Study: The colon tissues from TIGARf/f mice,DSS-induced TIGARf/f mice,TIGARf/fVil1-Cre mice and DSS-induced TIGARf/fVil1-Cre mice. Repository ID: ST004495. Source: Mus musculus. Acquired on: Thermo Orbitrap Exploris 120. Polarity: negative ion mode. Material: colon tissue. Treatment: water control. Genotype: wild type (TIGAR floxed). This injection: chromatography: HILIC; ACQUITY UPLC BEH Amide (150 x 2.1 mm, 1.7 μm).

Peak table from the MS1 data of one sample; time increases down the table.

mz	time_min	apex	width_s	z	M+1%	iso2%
252.0163	0.71	1.4e5	1	-	-	-
169.9996	0.71	3.0e5	2	-	-	-
169.0156	0.71	3.0e5	2	-	-	-
165.0204	0.71	2.2e5	2	-	-	-
118.0047	0.71	2.1e5	1	-	-	-
102.0098	0.71	1.6e5	3	-	-	-
181.0288	0.71	1.5e5	1	-	-	-
270.0422	0.71	1.3e5	1	-	-	-
367.1908	0.71	1.3e5	1	-	-	-
179.0237	0.72	5.3e5	2	-	-	-
157.9996	0.72	2.5e5	1	-	-	-
209.0235	0.72	2.0e5	1	-	-	-
263.0324	0.72	1.5e5	1	-	-	-
90.0097	0.73	2.2e5	1	-	-	-
181.0155	0.73	1.2e5	3	-	-	-
235.0723	0.73	1.2e5	1	-	-	-
252.9925	0.73	1.1e5	1	-	-	-
383.0100	0.73	3.5e5	2	1	19	-
120.0316	0.73	3.3e5	5	-	-	-
340.0041	0.73	2.3e5	2	-	-	-
489.2592	0.74	6.6e5	1	1	29	-
347.9940	0.74	1.6e5	2	-	-	-
98.9491	0.74	1.7e5	2	-	-	-
187.0261	0.74	1.5e5	2	-	-	-
87.0034	0.74	1.3e5	1	-	-	-
105.9894	0.75	2.6e5	1	-	-	-
331.9997	0.75	2.6e5	2	-	-	-
451.1794	0.75	1.4e5	1	-	-	-
231.9921	0.76	2.2e5	2	-	-	-
79.9574	0.76	2.0e5	2	-	-	-
239.0674	0.76	1.9e5	2	-	-	-
445.2989	0.76	1.3e5	2	-	-	-
245.0316	0.76	1.3e5	1	-	-	-
241.0492	0.76	1.2e5	1	-	-	-
94.0047	0.77	1.7e5	2	-	-	-
459.2902	0.77	1.4e5	2	1	31	-
285.1167	0.77	2.0e5	2	-	-	-
509.3304	0.77	1.7e5	1	-	-	-
217.9765	0.77	1.5e5	1	-	-	-
351.0378	0.78	2.7e5	2	-	-	-
341.1787	0.78	1.7e5	2	-	-	-
267.0636	0.78	1.3e5	1	-	-	-
485.2819	0.78	1.8e5	2	-	-	-
202.9656	0.78	1.7e5	2	-	-	-
123.0088	0.78	1.5e5	2	-	-	-
185.0104	0.79	1.7e5	3	-	-	-
88.9702	0.80	9.8e5	1	-	-	-
115.9812	0.80	3.6e5	2	-	-	-
254.0319	0.80	1.2e5	2	-	-	-
93.0094	0.80	3.1e5	2	-	-	-
204.9812	0.80	2.5e5	2	-	-	-
183.0128	0.80	2.2e5	2	-	-	-
234.9833	0.81	1.2e5	1	-	-	-
152.9764	0.81	1.2e5	1	-	-	-
393.9869	0.81	6.8e5	2	1	16	-
282.1347	0.81	2.3e5	2	-	-	-
211.0360	0.81	1.5e5	2	-	-	-
376.9968	0.81	1.2e5	1	-	-	-
188.9863	0.82	5.4e5	1	-	-	-
200.9863	0.82	1.9e5	2	-	-	-
439.2855	0.82	1.5e5	4	1	40	-
229.0540	0.82	1.5e5	2	-	-	-
518.2676	0.83	1.5e5	1	-	-	-
479.3540	0.83	1.3e5	2	1	38	-
215.0020	0.83	5.6e5	2	1	13	-
230.9968	0.83	3.7e5	3	-	-	-
462.2045	0.83	2.0e5	1	-	-	-
465.3400	0.83	1.8e5	2	-	-	-
184.9843	0.83	1.8e5	1	-	-	-
160.0154	0.83	1.3e5	2	-	-	-
269.0453	0.84	4.4e5	1	-	-	-
433.9793	0.84	1.3e5	1	-	-	-
199.0070	0.84	1.2e5	1	-	-	-
534.2625	0.84	2.9e5	3	1	29	-
295.8386	0.84	2.7e5	2	-	-	-
293.8408	0.84	1.4e5	1	-	-	-
230.0129	0.84	1.3e5	1	-	-	-
349.2411	0.84	1.3e5	2	-	-	-
377.9920	0.84	6.7e5	2	1	17	-
117.9287	0.84	6.1e5	1	-	-	-
197.0204	0.84	6.0e5	1	-	-	-
245.0125	0.84	4.7e5	2	-	-	-
503.2292	0.84	1.7e5	1	-	-	-
297.8365	0.84	1.1e5	2	-	-	-
661.4391	0.85	1.0e6	2	1	43	9
355.1908	0.85	6.7e5	2	1	20	-
403.2129	0.85	1.3e5	1	-	-	-
259.0281	0.85	1.2e5	2	-	-	-
365.2361	0.85	2.1e5	1	-	-	-
307.1947	0.85	1.2e5	1	-	-	-
400.1431	0.86	1.5e5	1	-	-	-
378.1560	0.86	5.9e5	2	-	-	-
419.2083	0.86	2.5e5	1	-	-	-
457.1843	0.86	2.3e5	1	-	-	-
355.1579	0.87	8.3e5	2	1	22	-
279.1635	0.87	6.7e5	2	-	-	-
637.2885	0.87	5.8e5	1	1	29	-
323.1897	0.87	4.0e5	1	-	-	-
93.0346	0.87	2.2e5	1	-	-	-
485.0691	0.87	2.1e5	1	-	-	-
350.1248	0.88	9.1e5	1	-	-	-
558.2598	0.88	7.4e5	2	1	55	-
391.1766	0.88	4.0e5	2	-	-	-
571.2591	0.88	3.1e5	2	-	-	-
429.1531	0.88	2.7e5	1	-	-	-
409.2626	0.88	2.4e5	1	-	-	-
118.3219	0.88	2.1e5	1	-	-	-
573.2085	0.88	2.0e5	1	-	-	-
79.9563	0.88	2.0e5	1	-	-	-
96.9604	0.88	2.0e5	1	-	-	-
839.1221	0.88	1.6e5	1	-	-	-
479.3197	0.88	5.5e5	1	-	-	-
731.4590	0.88	4.7e5	1	-	-	-
753.4413	0.88	4.7e5	1	-	-	-
116.3274	0.88	4.0e5	1	-	-	-
711.3150	0.88	3.7e5	1	-	-	-
854.1771	0.88	2.6e5	1	-	-	-
96.9585	0.88	2.2e5	1	-	-	-
683.1014	0.88	1.4e5	2	-	-	-
203.0870	0.89	8.6e5	2	-	-	-
563.2809	0.89	7.3e5	2	1	33	-
477.3043	0.89	7.3e5	1	-	-	-
953.5981	0.89	6.8e5	1	1	75	-
641.0895	0.89	4.3e5	2	1	43	-
645.2844	0.89	3.8e5	1	-	-	-
530.2921	0.89	2.9e5	1	-	-	-
523.2627	0.89	2.4e5	2	-	-	-
285.1344	0.89	2.3e5	2	-	-	-
248.0797	0.89	1.6e5	2	-	-	-
367.2301	0.89	1.5e5	3	-	-	-
141.0136	0.89	1.2e5	2	-	-	-
723.1781	0.89	8.1e5	1	-	-	-
787.1897	0.89	5.1e5	1	-	-	-
224.0215	0.89	4.9e5	2	-	-	-
790.1654	0.89	4.4e5	1	-	-	-
851.2018	0.89	3.3e5	1	-	-	-
363.0171	0.89	3.3e5	1	-	-	-
153.0193	0.89	3.0e5	1	-	-	-
566.2561	0.89	2.8e5	2	-	-	-
627.2947	0.89	2.5e5	1	-	-	-
635.2595	0.89	2.3e5	2	-	-	-
937.5806	0.89	2.0e5	2	-	-	-
915.5994	0.90	9.0e5	2	1	79	-
461.2724	0.90	5.8e5	2	-	-	-
726.1523	0.90	4.3e5	1	-	-	-
367.2155	0.90	4.2e5	1	-	-	-
548.2677	0.90	3.6e5	1	-	-	-
611.1483	0.90	3.4e5	1	-	-	-
711.2869	0.90	3.3e5	1	-	-	-
368.2222	0.90	2.8e5	4	-	-	-
659.1661	0.90	9.5e5	1	-	-	-
313.0785	0.90	6.5e5	2	-	-	-
662.1405	0.90	5.8e5	2	-	-	-
646.3464	0.90	5.5e5	1	-	-	-
346.1766	0.90	4.3e5	1	-	-	-
114.9341	0.90	4.2e5	52	-	-	-
225.0251	0.90	4.2e5	3	-	-	-
677.4029	0.90	2.8e5	1	-	-	-
577.9530	0.90	2.3e5	1	-	-	-
578.1385	0.90	2.2e5	1	-	-	-
609.9158	0.90	2.1e5	1	-	-	-
117.9287	0.91	8.2e5	34	-	-	-
580.3391	0.91	7.8e5	1	1	34	-
547.9238	0.91	6.0e5	1	-	-	-
549.9216	0.91	5.8e5	1	-	-	-
598.1278	0.91	5.4e5	1	-	-	-
435.2029	0.91	5.3e5	1	-	-	-
678.2966	0.91	5.3e5	1	-	-	-
563.9368	0.91	4.7e5	1	-	-	-
698.2859	0.91	4.6e5	1	-	-	-
546.9470	0.91	4.6e5	1	-	-	-
512.9851	0.91	4.3e5	1	-	-	-
554.3365	0.91	4.3e5	1	-	-	-
560.9627	0.91	4.2e5	1	-	-	-
510.9880	0.91	4.1e5	1	-	-	-
561.9398	0.91	4.0e5	1	-	-	-
585.8792	0.91	4.0e5	1	-	-	-
486.9251	0.91	3.9e5	1	-	-	-
506.8703	0.91	3.9e5	1	-	-	-
597.8977	0.91	3.7e5	1	-	-	-
544.9496	0.91	3.7e5	1	-	-	-
558.9656	0.91	3.6e5	1	-	-	-
452.9640	0.91	3.6e5	1	-	-	-
571.8632	0.91	3.6e5	1	-	-	-
484.9286	0.91	3.4e5	1	-	-	-
703.5513	0.91	3.2e5	1	-	-	-
565.9340	0.91	3.0e5	1	-	-	-
599.8949	0.91	2.8e5	1	-	-	-
275.0232	0.91	2.8e5	1	-	-	-
548.9447	0.91	2.8e5	1	-	-	-
477.0268	0.91	2.6e5	1	-	-	-
595.9007	0.91	2.5e5	1	-	-	-
488.9217	0.91	2.5e5	1	-	-	-
514.9835	0.91	2.3e5	1	-	-	-
631.8584	0.91	2.0e5	1	-	-	-
545.9271	0.91	1.9e5	1	-	-	-
465.9859	0.91	1.9e5	1	-	-	-
498.9452	0.91	1.9e5	1	-	-	-
298.0472	0.91	1.2e5	1	-	-	-
458.8939	0.91	1.0e6	1	3	44	-
422.9355	0.91	1.0e6	1	-	-	-
456.8969	0.91	9.1e5	1	-	-	-
424.9328	0.91	8.7e5	1	-	-	-
482.9571	0.91	8.1e5	1	-	-	-
496.9726	0.91	7.8e5	1	-	-	-
470.9126	0.91	7.5e5	1	1	50	101
436.9515	0.91	7.4e5	1	-	-	-
438.9484	0.91	7.2e5	1	-	-	-
484.9542	0.91	6.8e5	1	-	-	-
501.9441	0.91	6.7e5	1	-	-	-
521.8895	0.91	6.4e5	1	-	-	-
535.9053	0.91	6.3e5	2	-	-	-
533.9081	0.91	6.1e5	2	-	-	-
498.9699	0.91	5.9e5	2	-	-	-
487.9286	0.91	5.9e5	1	-	-	-
532.9306	0.91	5.8e5	1	-	-	-
463.0114	0.91	5.4e5	1	-	-	-
460.8908	0.91	5.4e5	1	-	-	-
530.9336	0.91	5.4e5	1	-	-	-
499.9474	0.91	5.3e5	1	-	-	-
519.8922	0.91	5.2e5	1	-	-	-
537.9021	0.91	4.9e5	1	-	-	-
474.9064	0.91	4.8e5	1	-	-	-
440.9462	0.91	4.5e5	1	-	-	-
518.9148	0.91	4.4e5	1	-	-	-
465.0088	0.91	4.2e5	1	-	-	-
516.9180	0.91	4.2e5	1	-	-	-
569.8662	0.91	4.1e5	1	-	-	-
513.9632	0.91	3.9e5	2	-	-	-
448.9955	0.91	3.8e5	1	-	-	-
420.9383	0.91	3.8e5	1	-	-	-
494.9754	0.91	3.8e5	1	-	-	-
492.8549	0.91	3.5e5	1	-	-	-
551.9178	0.91	3.4e5	1	-	-	-
500.9670	0.91	3.4e5	1	-	-	-
450.9926	0.91	3.4e5	1	-	-	-
515.9598	0.91	3.4e5	1	-	-	-
454.9000	0.91	3.3e5	1	-	-	-
489.9261	0.91	3.3e5	1	-	-	-
480.9598	0.91	3.3e5	1	-	-	-
534.9279	0.91	3.2e5	1	-	-	-
490.8579	0.91	3.2e5	1	-	-	-
468.9159	0.91	3.1e5	1	-	-	-
461.0148	0.91	3.0e5	1	-	-	-
567.8694	0.91	3.0e5	1	-	-	-
504.8736	0.91	2.9e5	1	-	-	-
531.9111	0.91	2.9e5	1	-	-	-
520.9110	0.91	2.6e5	1	-	-	-
494.8515	0.91	2.4e5	1	-	-	-
539.8997	0.91	2.3e5	1	-	-	-
596.3332	0.91	2.1e5	1	-	-	-
476.9035	0.91	2.0e5	1	-	-	-
479.9568	0.91	1.9e5	1	-	-	-
515.9156	0.91	1.8e5	1	-	-	-
553.8543	0.91	1.8e5	1	-	-	-
564.8954	0.91	1.5e5	1	-	-	-
408.9200	0.92	1.0e6	1	-	-	-
410.9170	0.92	8.5e5	1	-	-	-
395.2434	0.92	8.0e5	3	1	27	-
444.8780	0.92	7.2e5	1	-	-	-
442.8811	0.92	6.8e5	1	-	-	-
394.9042	0.92	6.1e5	1	-	-	-
426.9297	0.92	5.5e5	1	-	-	-
396.9019	0.92	5.5e5	1	-	-	-
485.9314	0.92	5.5e5	1	-	-	-
224.0276	0.92	4.7e5	2	-	-	-
407.2475	0.92	4.5e5	1	-	-	-
470.9376	0.92	4.5e5	1	-	-	-
468.9410	0.92	4.5e5	1	-	-	-
473.9130	0.92	4.2e5	1	-	-	-
761.4127	0.92	4.2e5	2	-	-	-
233.1035	0.92	4.2e5	2	-	-	-
475.3093	0.92	4.0e5	2	-	-	-
507.8738	0.92	4.0e5	1	-	-	-
446.8756	0.92	3.9e5	1	-	-	-
505.8770	0.92	3.8e5	1	-	-	-
719.3141	0.92	3.0e5	1	-	-	-
376.9560	0.92	3.0e5	1	-	-	-
557.8475	0.92	2.1e5	1	-	-	-
577.2329	0.92	8.0e5	1	-	-	-
159.0852	0.92	7.1e5	3	-	-	-
705.3170	0.92	6.3e5	1	1	61	-
159.0818	0.92	5.5e5	3	-	-	-
777.4087	0.92	4.2e5	1	-	-	-
553.2427	0.92	3.9e5	1	-	-	-
734.3936	0.92	2.5e5	1	-	-	-
708.2909	0.93	7.8e5	2	1	48	-
431.2463	0.93	7.4e5	2	-	-	-
84.8076	0.93	2.5e5	2	-	-	-
179.1077	0.93	7.4e5	2	-	-	-
84.8090	0.93	7.1e5	1	-	-	-
162.9824	0.93	6.6e5	2	-	-	-
489.2646	0.93	6.5e5	1	-	-	-
567.2853	0.93	6.2e5	1	-	-	-
787.3768	0.93	5.9e5	2	1	58	-
465.2293	0.93	5.6e5	1	-	-	-
449.2030	0.93	5.0e5	2	-	-	-
98.6120	0.93	3.6e5	1	-	-	-
560.1876	0.93	3.6e5	2	-	-	-
231.9436	0.93	3.2e5	3	-	-	-
119.9939	0.93	8.4e5	4	-	-	-
607.2535	0.93	7.9e5	2	-	-	-
483.2193	0.93	7.4e5	2	-	-	-
110.8131	0.93	7.1e5	1	-	-	-
209.0852	0.93	5.4e5	1	-	-	-
289.1810	0.93	5.2e5	1	-	-	-
84.0090	0.93	5.0e5	2	-	-	-
369.2051	0.93	5.0e5	2	-	-	-
149.0095	0.93	4.6e5	2	-	-	-
834.5072	0.93	4.2e5	2	-	-	-
486.2522	0.93	4.1e5	1	-	-	-
607.5470	0.93	3.7e5	3	-	-	-
543.1720	0.93	3.6e5	1	-	-	-
623.2271	0.93	3.5e5	1	-	-	-
393.2488	0.94	9.1e5	2	-	-	-
930.4598	0.94	6.3e5	2	-	-	-
387.1476	0.94	4.0e5	1	-	-	-
546.2196	0.94	2.8e5	2	-	-	-
402.2318	0.94	9.3e5	1	-	-	-
353.2142	0.94	8.5e5	3	-	-	-
297.1859	0.94	8.0e5	1	-	-	-
219.1754	0.94	7.4e5	2	-	-	-
821.4406	0.94	6.0e5	1	-	-	-
182.0095	0.94	5.9e5	4	-	-	-
166.9938	0.94	2.3e5	3	-	-	-
495.1726	0.95	8.1e5	1	-	-	-
413.1570	0.95	7.6e5	1	-	-	-
87.3904	0.95	3.9e5	1	-	-	-
279.1271	0.95	3.6e5	2	-	-	-
868.5099	0.95	3.6e5	1	-	-	-
555.2219	0.95	3.3e5	1	-	-	-
93.0207	0.95	3.0e5	202	-	-	-
94.9807	0.95	2.5e5	2	-	-	-
199.1703	0.95	1.9e5	1	-	-	-
373.0446	0.95	5.4e5	1	1	31	-
653.4059	0.95	2.9e5	1	-	-	-
283.1705	0.96	9.2e5	1	-	-	-
760.4911	0.96	6.3e5	2	1	47	-
827.1828	0.96	5.9e5	1	-	-	-
475.2617	0.96	5.9e5	1	-	-	-
124.9993	0.96	5.5e5	1	-	-	-
209.0203	0.96	4.2e5	2	-	-	-
154.9473	0.96	4.0e5	2	-	-	-
134.0473	0.96	3.7e5	7	-	-	-
442.2924	0.96	3.3e5	1	-	-	-
758.4764	0.96	3.2e5	1	-	-	-
84.7238	0.96	3.2e5	1	-	-	-
699.2835	0.96	3.0e5	1	-	-	-
696.4972	0.96	2.5e5	1	-	-	-
203.0020	0.96	8.0e5	2	-	-	-
611.0960	0.96	7.4e5	1	-	-	-
457.2265	0.96	7.1e5	2	-	-	-
470.3229	0.96	7.1e5	2	-	-	-
794.5700	0.96	6.6e5	2	-	-	-
277.1658	0.96	6.3e5	1	-	-	-
216.8804	0.96	5.9e5	3	-	-	-
235.1704	0.96	5.3e5	2	-	-	-
172.9579	0.96	4.7e5	5	-	-	-
768.5528	0.96	4.6e5	1	-	-	-
255.0207	0.96	3.8e5	1	-	-	-
707.5949	0.96	2.5e5	1	-	-	-
439.3180	0.96	2.4e5	1	-	-	-
236.1054	0.96	2.4e5	1	-	-	-
84.9477	0.96	2.2e5	1	-	-	-
752.5221	0.96	1.8e5	1	-	-	-
580.3396	0.97	1.0e6	1	-	-	-
431.2597	0.97	9.7e5	1	-	-	-
424.1776	0.97	7.6e5	2	-	-	-
395.2437	0.97	6.3e5	1	-	-	-
489.2773	0.97	3.6e5	1	-	-	-
734.4775	0.97	3.5e5	1	-	-	-
129.0558	0.97	3.1e5	1	-	-	-
796.5845	0.97	2.8e5	1	-	-	-
101.0608	0.97	2.5e5	1	-	-	-
217.9604	0.97	2.5e5	1	-	-	-
417.2500	0.97	9.1e5	2	-	-	-
167.8776	0.97	6.9e5	3	-	-	-
263.1654	0.97	5.5e5	1	-	-	-
415.2305	0.97	5.2e5	1	-	-	-
82.2810	0.97	5.1e5	2	-	-	-
822.5260	0.97	4.9e5	2	-	-	-
239.1653	0.97	4.6e5	1	-	-	-
710.4763	0.97	4.2e5	2	-	-	-
318.2210	0.97	3.7e5	1	-	-	-
215.0020	0.97	3.4e5	1	-	-	-
709.6098	0.97	3.1e5	1	-	-	-
89.0244	0.97	3.0e5	2	-	-	-
82.3925	0.97	2.2e5	1	-	-	-
285.1339	0.98	9.2e5	2	-	-	-
700.4359	0.98	9.1e5	1	-	-	-
225.0253	0.98	9.1e5	1	-	-	-
599.5010	0.98	8.2e5	1	-	-	-
596.5258	0.98	7.9e5	1	-	-	-
418.1047	0.98	6.6e5	2	-	-	-
305.1591	0.98	5.7e5	2	-	-	-
421.1535	0.98	5.7e5	2	-	-	-
410.2221	0.98	5.4e5	1	-	-	-
596.3337	0.98	5.2e5	1	-	-	-
401.0899	0.98	5.0e5	2	-	-	-
445.2812	0.98	4.7e5	2	-	-	-
